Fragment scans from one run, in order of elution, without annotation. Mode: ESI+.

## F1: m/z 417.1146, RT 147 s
strong (>30%): 146.9975 161.0116 272.0271 290.0263
medium (5-30%): 85.0275 105.0339 122.9660 124.9908 131.0506 134.9722 142.9951 144.0831 165.9741 181.0558 229.0049 236.0056 239.0311 254.0126 269.0500 273.0327 275.0099 277.0163 305.0532 307.0855 332.0233 350.0358 365.0609 373.0849

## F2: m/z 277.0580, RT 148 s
strong (>30%): 145.1035 185.0096 219.0195 229.0053 247.0120 272.0212 275.0073
medium (5-30%): 70.9805 79.0197 85.0275 109.1011 116.9977 119.0857 125.0646 128.0706 133.1031 138.9146 159.9561 174.9668 183.0019 197.2210 201.0078 210.9931 217.0383 220.9706 230.0097 240.9998 254.0128

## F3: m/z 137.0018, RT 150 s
strong (>30%): 86.0027 86.9930 95.0093 95.9992 104.0146
medium (5-30%): 74.0095 76.9974 77.9847 88.0001 102.9493 116.0055 125.0108
weak (<5%): 77.9698 105.0145

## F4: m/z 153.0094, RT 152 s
strong (>30%): 78.9961 97.0083 104.9948 108.9910 140.9772
medium (5-30%): 79.0230 88.9911 90.9464 90.9763 101.0141 104.9554 106.9941 108.9586 109.0093 110.0183 115.0197 123.0074 132.0066 136.9701 140.9567 141.0141 142.0164 142.9425 150.9619

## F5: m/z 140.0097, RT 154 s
strong (>30%): 88.9921 97.0073 99.0030 117.0121 124.9647
medium (5-30%): 77.9841 78.0926 78.9604 78.9912 79.0190 80.9878 89.9941 95.0097 96.9729 104.9573 109.0001 112.0013 119.0119 122.9665 122.9859 126.9468 126.9766 127.9879
weak (<5%): 108.9666

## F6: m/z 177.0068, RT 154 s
strong (>30%): 95.0091 104.0145
medium (5-30%): 76.9973 86.0038 86.9939 87.9950 96.0049 97.0046 105.0112 108.9952 116.0059 117.0039 118.0006 125.0121 126.0087 147.0063
weak (<5%): 77.9886 91.0478 107.9993

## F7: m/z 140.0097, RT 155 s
strong (>30%): 78.9963 80.9893 97.0079 99.0026 124.9682
medium (5-30%): 76.9616 78.9591 80.0238 88.9969 90.9901 102.9970 104.9533 104.9710 106.0113 106.9908 108.9620 115.0095 117.0118 123.9923 125.9793 126.9724 127.9385

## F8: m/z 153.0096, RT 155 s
strong (>30%): 78.9966 97.0059 123.0082 132.0146 140.9756 141.9854
medium (5-30%): 90.9960 92.9730 99.0117 100.9952 101.0163 104.9615 104.9951 106.9743 108.9558 109.0104 115.0155 120.0272 122.9677 123.9756 137.9264 138.9854 141.0179 141.9371 143.9831 150.9553
weak (<5%): 110.0167

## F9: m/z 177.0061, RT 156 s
strong (>30%): 86.0028 95.0094 96.0058 104.0141
medium (5-30%): 86.9926 87.9954 97.0050 105.0127 116.0054 117.0043 118.0012 125.0112 126.0067 146.0073 147.0060
weak (<5%): 102.9518

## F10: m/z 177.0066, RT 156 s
strong (>30%): 86.0026 95.0088 104.0137
medium (5-30%): 76.9986 86.9956 87.9951 96.0017 97.0030 105.0132 116.0051 117.0047 118.0002 125.0109 146.0089 147.0072
weak (<5%): 126.0070

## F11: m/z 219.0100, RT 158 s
strong (>30%): 143.9827 159.0073
medium (5-30%): 80.9918 99.0039 99.9914 110.9852 125.9743 134.9553 140.9982 143.9327 145.9812 151.0208 156.0632 157.0085 158.9597 161.9886 200.9973 219.0129
weak (<5%): 97.0067 141.9743 144.9316 160.9982 163.9882 178.9559 182.0185

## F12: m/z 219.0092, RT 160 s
strong (>30%): 143.9847 159.0081
medium (5-30%): 107.9550 123.0824 131.0914 140.9967 156.0657 158.9538 182.0227 219.0115
weak (<5%): 99.0035 125.9393 129.0659 141.9929 144.9713 145.9816

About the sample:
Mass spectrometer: Maxis II HD Bruker q-TOF
Run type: standard
Project: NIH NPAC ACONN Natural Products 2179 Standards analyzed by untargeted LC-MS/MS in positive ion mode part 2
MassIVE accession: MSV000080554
